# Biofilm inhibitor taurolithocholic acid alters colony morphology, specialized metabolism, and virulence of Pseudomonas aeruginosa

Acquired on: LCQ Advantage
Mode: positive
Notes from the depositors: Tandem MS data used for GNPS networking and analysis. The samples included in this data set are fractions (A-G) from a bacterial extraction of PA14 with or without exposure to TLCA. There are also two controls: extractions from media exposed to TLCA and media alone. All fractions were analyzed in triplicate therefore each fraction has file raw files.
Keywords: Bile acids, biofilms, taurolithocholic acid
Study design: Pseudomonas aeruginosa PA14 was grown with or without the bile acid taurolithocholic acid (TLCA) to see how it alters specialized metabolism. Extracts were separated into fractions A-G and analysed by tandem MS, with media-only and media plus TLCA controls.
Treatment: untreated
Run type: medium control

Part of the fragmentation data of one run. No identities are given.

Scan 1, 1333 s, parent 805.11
414.03 , 100
412.93 , 69
623.78 , 11
805.15 , 8
755.43 , 7
626.76 , 5
608.49 , 4
792.88 , 4
772.66 , 4
469.64 , 3
775.51 , 3
712.74 , 2
682.89 , 2
353.77 , 2
364.41 , 2
747.30 , 2
737.02 , 2
638.06 , 1
756.47 , 1
726.15 , 1

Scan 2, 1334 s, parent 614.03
568.91 , 100
344.59 , 68
403.78 , 68
433.90 , 57
201.00 , 57
478.88 , 56
557.76 , 53
500.29 , 49
418.58 , 49
249.12 , 47
462.56 , 43
556.92 , 38
567.04 , 34
611.08 , 34
596.55 , 27
386.75 , 25
413.18 , 25
463.88 , 21
357.55 , 18
300.48 , 17
226.94 , 14
498.27 , 12
595.78 , 12
614.30 , 11
354.86 , 8

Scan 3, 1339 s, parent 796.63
740.90 , 100
796.32 , 87
684.99 , 83
775.91 , 68
768.24 , 46
711.71 , 44
645.23 , 43
777.49 , 43
428.26 , 41
715.41 , 25
635.06 , 21
761.21 , 12

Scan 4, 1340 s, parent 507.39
368.63 , 100
382.59 , 99
328.53 , 66
507.57 , 60
459.03 , 59
370.07 , 47
465.47 , 46
429.06 , 46
375.01 , 42
351.04 , 39
492.84 , 39
438.72 , 35
488.94 , 34
425.73 , 33
490.19 , 29
475.88 , 27
199.54 , 26
266.49 , 24
504.30 , 24
395.56 , 22
240.75 , 22
323.24 , 21
469.02 , 20
381.57 , 17
282.75 , 17
466.15 , 16
333.04 , 11
394.65 , 8

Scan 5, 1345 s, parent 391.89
148.85 , 100
278.65 , 98
166.66 , 55
260.36 , 35
259.46 , 8
180.70 , 6
279.69 , 6
112.63 , 5
162.80 , 3
277.77 , 2
165.98 , 2
111.72 , 1
149.83 , 1
347.00 , 1
289.14 , 1

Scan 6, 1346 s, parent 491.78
378.72 , 100
366.46 , 42
410.20 , 41
379.93 , 32
266.54 , 29
411.40 , 22
397.38 , 17
298.05 , 14
394.68 , 13
334.51 , 13
267.66 , 13
352.27 , 12
444.99 , 12
312.91 , 12
474.94 , 10
364.60 , 10
491.88 , 8
284.85 , 8
434.95 , 8
465.65 , 8
348.65 , 8
299.37 , 7
395.31 , 6
405.56 , 6
472.78 , 6
457.06 , 5
355.51 , 5
474.25 , 5

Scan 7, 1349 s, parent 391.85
148.86 , 100
278.60 , 88
166.61 , 47
260.44 , 25
259.73 , 6
162.95 , 5
180.49 , 4
112.69 , 3
111.96 , 1
279.72 , 1
165.33 , 1
150.12 , 1

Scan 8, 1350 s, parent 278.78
148.86 , 100
166.48 , 94
204.47 , 79
278.76 , 56
246.25 , 28
165.52 , 27
238.83 , 24
179.51 , 20
80.87 , 17
249.98 , 16
122.64 , 11
236.67 , 9
221.84 , 5

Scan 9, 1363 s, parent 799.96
800.31 , 100
677.52 , 17
536.87 , 10
731.64 , 7
515.15 , 5

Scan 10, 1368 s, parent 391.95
148.86 , 100
278.66 , 85
166.64 , 53
260.31 , 32
112.54 , 7
277.91 , 5
180.64 , 5
259.38 , 3
279.65 , 3
162.92 , 3
150.03 , 2
257.32 , 2
120.91 , 2
111.51 , 2

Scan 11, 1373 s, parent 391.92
278.63 , 100
148.85 , 81
166.62 , 44
260.31 , 34
279.70 , 5
112.62 , 4
162.89 , 4
180.44 , 4
149.78 , 2
261.54 , 1
254.88 , 1
362.77 , 1
256.64 , 1

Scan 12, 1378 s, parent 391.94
278.63 , 100
148.90 , 94
166.65 , 42
260.34 , 37
112.46 , 4
162.80 , 4
258.92 , 3
180.70 , 2
149.75 , 2
165.93 , 2
259.59 , 2
279.68 , 2
261.40 , 1
362.69 , 1
277.42 , 1
253.17 , 1

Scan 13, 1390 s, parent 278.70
204.51 , 100
279.06 , 55
260.92 , 32
264.04 , 26
262.31 , 21
148.92 , 19
166.40 , 15
236.53 , 14
250.37 , 11
202.95 , 10
82.79 , 9
218.86 , 8
222.56 , 6
203.89 , 5

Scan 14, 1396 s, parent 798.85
526.70 , 100
676.73 , 65
640.93 , 57
790.54 , 47
740.96 , 40
770.60 , 34
488.15 , 28
776.09 , 27
710.64 , 10
740.02 , 9

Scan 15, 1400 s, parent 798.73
426.50 , 100
616.93 , 70
501.30 , 43
543.63 , 35
754.58 , 30
770.25 , 28
640.92 , 18
514.66 , 16
668.20 , 16
751.50 , 9
788.63 , 9
756.77 , 4

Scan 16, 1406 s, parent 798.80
714.30 , 100
794.70 , 81
591.93 , 55
641.27 , 47
761.03 , 35
753.36 , 27
597.30 , 16
732.74 , 14
767.26 , 12
503.09 , 7

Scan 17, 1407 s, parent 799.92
688.03 , 100
694.17 , 76
344.09 , 76
784.97 , 56
675.36 , 43
768.26 , 40
524.06 , 35
769.12 , 29
790.33 , 19
715.78 , 16
444.82 , 15
608.07 , 10
543.10 , 8
695.68 , 8
642.19 , 4

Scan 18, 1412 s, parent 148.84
116.56 , 100
148.64 , 45
134.41 , 23
115.92 , 12
129.89 , 5
72.70 , 5
84.70 , 4
130.64 , 2
115.18 , 2
104.86 , 2
101.51 , 1

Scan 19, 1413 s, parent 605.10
549.10 , 100
595.00 , 53
425.61 , 49
492.92 , 39
440.92 , 9
272.73 , 8
257.50 , 7
464.23 , 6
410.08 , 6
482.68 , 6
368.75 , 5
362.26 , 5
604.82 , 5
313.27 , 4
495.25 , 4
401.91 , 4
437.00 , 4
549.71 , 4
593.92 , 4
603.27 , 4
370.79 , 4
353.91 , 4
418.34 , 3
460.85 , 3
506.40 , 3
420.87 , 3
514.84 , 3
572.47 , 3

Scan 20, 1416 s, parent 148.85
116.54 , 100
148.75 , 35
134.42 , 21
129.54 , 5
132.30 , 2
113.08 , 2
130.74 , 2
102.63 , 1
72.82 , 1

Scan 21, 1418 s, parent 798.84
798.97 , 100
718.31 , 39
767.03 , 34
641.17 , 34
782.91 , 34
696.90 , 27
727.25 , 18
783.59 , 14
767.82 , 13
584.73 , 13
761.95 , 10
744.26 , 8
726.16 , 8

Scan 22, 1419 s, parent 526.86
412.72 , 100
499.75 , 91
493.21 , 69
508.03 , 66
516.78 , 65
526.87 , 50
512.17 , 43
508.94 , 41
485.00 , 34
316.68 , 34
313.49 , 30
294.98 , 27
414.66 , 27
467.14 , 24
413.37 , 24
232.97 , 19
251.92 , 18
471.20 , 17
370.72 , 12
513.22 , 12
328.34 , 9
408.31 , 8
430.20 , 8
520.82 , 5

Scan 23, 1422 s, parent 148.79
116.53 , 100
148.71 , 30
134.53 , 29
115.65 , 15
129.57 , 4
72.85 , 3
131.79 , 3
84.72 , 2

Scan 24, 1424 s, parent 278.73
204.46 , 100
148.76 , 82
264.21 , 30
166.73 , 27
165.78 , 21
222.61 , 11
279.06 , 9
180.36 , 8
265.02 , 4
130.80 , 4
247.17 , 3
163.63 , 3

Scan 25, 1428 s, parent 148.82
116.53 , 100
148.65 , 34
134.46 , 26
129.87 , 6
115.49 , 2
130.52 , 2
131.18 , 2

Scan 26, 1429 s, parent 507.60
312.02 , 100
381.58 , 94
368.62 , 80
361.79 , 77
491.40 , 74
470.84 , 72
476.62 , 61
354.58 , 56
500.57 , 54
366.21 , 53
250.53 , 50
507.91 , 48
360.45 , 39
490.15 , 39
379.62 , 35
503.38 , 31
398.39 , 31
337.66 , 27
469.27 , 26
425.96 , 25
471.83 , 24
385.19 , 22
441.00 , 19
332.74 , 18
393.84 , 18
380.46 , 16
390.80 , 13
460.78 , 13

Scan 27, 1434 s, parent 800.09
580.92 , 100
440.63 , 45
706.98 , 35
660.12 , 23
784.52 , 21
664.07 , 20
612.74 , 20
652.63 , 18
408.97 , 14
603.35 , 11
736.54 , 10

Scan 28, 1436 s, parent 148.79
116.56 , 100
148.82 , 42
134.49 , 20
129.93 , 10
115.93 , 8
133.57 , 4
72.60 , 2
132.34 , 2
101.83 , 2
130.81 , 2
120.75 , 1

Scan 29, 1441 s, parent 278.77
148.78 , 100
204.48 , 96
166.53 , 52
279.11 , 40
122.46 , 10
112.11 , 8
231.15 , 5
218.69 , 4

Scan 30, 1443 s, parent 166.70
148.82 , 100
166.70 , 44
119.65 , 43
152.58 , 19
133.69 , 17
135.12 , 13
134.40 , 12
137.61 , 8
149.76 , 8
120.46 , 3

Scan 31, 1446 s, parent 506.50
409.74 , 100
250.09 , 75
504.63 , 68
425.58 , 63
465.81 , 49
390.39 , 47
376.03 , 33
324.88 , 32
492.06 , 29
358.02 , 25
393.80 , 24
348.38 , 23
182.73 , 22
367.93 , 21
378.08 , 16
394.41 , 15
395.47 , 15
276.79 , 15
154.85 , 11
432.43 , 10
488.32 , 9
376.88 , 8
477.80 , 7
343.42 , 7
489.38 , 6
351.24 , 5
291.90 , 5

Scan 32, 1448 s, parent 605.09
549.00 , 100
492.95 , 72
425.41 , 46
594.91 , 42
482.87 , 11
605.17 , 9
437.96 , 6
490.13 , 5
519.85 , 5
313.48 , 4
278.42 , 4
384.14 , 4
436.90 , 4
370.72 , 3
434.52 , 3
409.98 , 3
495.89 , 3
388.48 , 3
499.87 , 3
369.54 , 3
593.99 , 3
440.01 , 3
573.01 , 2
475.99 , 2
266.22 , 2
257.74 , 2
416.41 , 2
381.00 , 2

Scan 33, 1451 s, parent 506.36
400.98 , 100
478.31 , 74
376.61 , 70
441.84 , 68
491.37 , 56
384.49 , 43
490.67 , 36
422.04 , 35
393.62 , 26
382.68 , 24
492.69 , 24
449.22 , 21
391.77 , 20
446.36 , 17
392.80 , 16
310.37 , 15
147.73 , 12
355.23 , 11
249.73 , 7
436.67 , 5

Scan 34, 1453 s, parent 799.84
408.81 , 100
544.03 , 94
800.05 , 59
656.60 , 56
795.43 , 38
741.26 , 13

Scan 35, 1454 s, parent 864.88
506.29 , 100
474.90 , 65
492.26 , 34
505.24 , 22
334.44 , 21
864.91 , 21
352.37 , 19
491.11 , 11
366.13 , 10
316.91 , 7
489.95 , 6
380.41 , 6
488.66 , 5
365.35 , 5
526.64 , 4
503.92 , 4
394.53 , 4
379.11 , 4
487.68 , 3
498.58 , 3
814.34 , 3
668.65 , 3
502.80 , 2
348.78 , 2
707.06 , 2
454.97 , 2
486.90 , 2
484.28 , 2

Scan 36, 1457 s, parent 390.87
148.89 , 100
278.65 , 67
166.70 , 47
260.41 , 15
162.85 , 7
180.64 , 6
277.91 , 5
112.53 , 4
259.80 , 4
276.89 , 2
120.78 , 2
165.84 , 1
259.00 , 1
111.65 , 1

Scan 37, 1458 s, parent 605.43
549.20 , 100
493.13 , 51
425.78 , 35
594.95 , 29
369.62 , 10
595.94 , 6
605.05 , 6
362.57 , 5
410.17 , 4
493.85 , 3
313.75 , 3
482.68 , 3
306.61 , 2
418.72 , 2
278.60 , 2
328.95 , 2
441.07 , 2
436.79 , 2
513.25 , 2
424.88 , 2
416.52 , 2
437.58 , 2
370.29 , 2
380.88 , 2
483.94 , 1
385.31 , 1
418.03 , 1
325.72 , 1

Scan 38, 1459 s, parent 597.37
541.29 , 100
361.68 , 90
417.53 , 72
578.83 , 55
466.63 , 53
305.60 , 46
485.26 , 45
498.19 , 40
354.50 , 33
249.70 , 26
418.16 , 21
579.91 , 17
193.53 , 16
480.45 , 15
298.35 , 14
386.42 , 14
499.39 , 14
462.57 , 13
372.17 , 12
484.20 , 11
355.23 , 11
242.60 , 10
186.61 , 9
411.02 , 9
402.32 , 8
368.33 , 7
467.77 , 6
595.03 , 6

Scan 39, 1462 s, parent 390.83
148.85 , 100
278.63 , 76
166.66 , 48
260.27 , 19
180.61 , 5
162.92 , 4
112.37 , 4
277.77 , 2
165.84 , 2

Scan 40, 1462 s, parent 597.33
541.20 , 100
417.84 , 100
361.81 , 99
305.61 , 86
578.92 , 75
354.72 , 41
485.01 , 40
466.78 , 39
361.03 , 29
498.02 , 24
249.70 , 21
416.80 , 18
480.37 , 18
579.94 , 16
386.26 , 15
299.08 , 14
428.91 , 13
242.42 , 11
467.89 , 11
483.99 , 10
297.85 , 10
498.73 , 10
595.68 , 10
485.67 , 10
186.31 , 9
177.87 , 9
596.95 , 8
193.66 , 8

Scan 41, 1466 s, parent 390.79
148.88 , 100
278.59 , 86
166.66 , 60
260.38 , 25
180.59 , 7
162.88 , 5
112.47 , 4
165.99 , 2
259.24 , 1

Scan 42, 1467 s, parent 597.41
361.67 , 100
417.43 , 96
541.61 , 91
485.18 , 90
498.28 , 78
540.96 , 74
578.94 , 71
305.51 , 56
306.11 , 50
298.40 , 43
466.91 , 41
579.85 , 41
386.38 , 37
418.16 , 36
354.74 , 34
249.58 , 34
353.87 , 27
242.33 , 26
193.72 , 23
480.29 , 23
410.43 , 20
484.01 , 15
499.38 , 13
440.27 , 13
372.02 , 11
467.89 , 11
373.17 , 9
479.18 , 9

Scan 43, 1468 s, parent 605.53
549.19 , 100
493.19 , 41
425.57 , 30
595.00 , 20
369.60 , 9
418.24 , 5
595.97 , 5
410.07 , 4
436.99 , 4
424.71 , 2
483.68 , 2
482.94 , 2
385.53 , 2
306.04 , 2
313.49 , 2
419.33 , 2
375.48 , 2
329.20 , 2
438.33 , 1
380.65 , 1
250.42 , 1

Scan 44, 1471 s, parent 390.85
148.87 , 100
278.59 , 75
166.64 , 64
260.40 , 17
162.85 , 5
180.70 , 3
112.50 , 3
259.52 , 2
149.51 , 1
257.91 , 1
277.57 , 1
120.83 , 1

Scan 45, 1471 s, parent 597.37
417.72 , 100
541.15 , 100
361.75 , 91
578.94 , 67
354.62 , 55
484.92 , 43
305.73 , 36
466.73 , 36
298.42 , 34
498.47 , 27
249.43 , 18
386.39 , 16
579.93 , 15
193.51 , 14
368.39 , 14
497.66 , 13
499.49 , 12
483.42 , 11
353.12 , 11
480.28 , 9
186.71 , 9
410.16 , 9
467.80 , 8
242.39 , 8
278.81 , 8
177.52 , 7
390.84 , 7
480.97 , 7

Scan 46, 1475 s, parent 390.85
148.86 , 100
278.60 , 82
166.67 , 60
260.55 , 13
259.89 , 9
180.60 , 8
112.44 , 5
162.94 , 5
258.81 , 1

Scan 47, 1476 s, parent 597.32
541.22 , 100
417.63 , 68
361.57 , 65
305.64 , 61
484.93 , 48
579.00 , 46
354.60 , 36
498.41 , 26
466.67 , 23
410.47 , 20
249.72 , 19
386.51 , 16
580.01 , 16
483.78 , 14
481.02 , 13
298.74 , 12
242.60 , 12
480.13 , 11
186.52 , 9
362.20 , 9
418.31 , 9
372.36 , 8
462.58 , 7
355.72 , 7
429.21 , 6
440.39 , 6
336.70 , 5
497.32 , 5

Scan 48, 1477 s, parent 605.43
549.19 , 100
493.06 , 63
594.92 , 28
425.68 , 25
369.60 , 13
595.90 , 7
605.09 , 5
424.85 , 4
418.47 , 4
410.09 , 3
362.68 , 3
370.39 , 3
482.71 , 2
313.68 , 2
329.30 , 2
464.54 , 2
436.76 , 2
353.81 , 2
298.01 , 2
250.34 , 1
478.32 , 1
441.43 , 1
483.59 , 1
514.07 , 1
437.47 , 1
306.27 , 1
278.61 , 1
594.30 , 1

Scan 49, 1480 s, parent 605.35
549.16 , 100
493.13 , 52
594.92 , 38
425.52 , 34
369.56 , 9
409.95 , 7
482.78 , 6
426.14 , 5
605.13 , 4
418.41 , 4
385.21 , 4
313.25 , 4
436.97 , 3
441.25 , 3
370.37 , 3
595.95 , 3
306.15 , 3
354.09 , 2
278.90 , 2
513.99 , 2
201.57 , 2
381.02 , 2
321.60 , 2
257.58 , 1
328.79 , 1
362.09 , 1
601.41 , 1
278.21 , 1

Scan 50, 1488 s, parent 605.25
549.03 , 100
492.97 , 47
594.94 , 31
425.58 , 29
369.69 , 9
493.61 , 8
409.89 , 6
604.98 , 5
313.57 , 5
441.30 , 4
482.48 , 4
436.99 , 4
418.41 , 4
595.82 , 2
257.49 , 2
306.31 , 2
483.08 , 2
410.49 , 2
385.20 , 1
426.45 , 1
362.41 , 1
278.64 , 1
498.11 , 1
388.25 , 1

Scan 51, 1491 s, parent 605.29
549.17 , 100
493.08 , 46
594.93 , 28
425.54 , 22
604.98 , 5
418.27 , 5
369.71 , 5
426.26 , 4
595.81 , 4
441.89 , 3
361.99 , 3
424.03 , 3
440.23 , 3
482.61 , 3
433.36 , 2
437.00 , 2
550.02 , 2
313.97 , 1
278.53 , 1
313.24 , 1
427.99 , 1
324.67 , 1
257.27 , 1
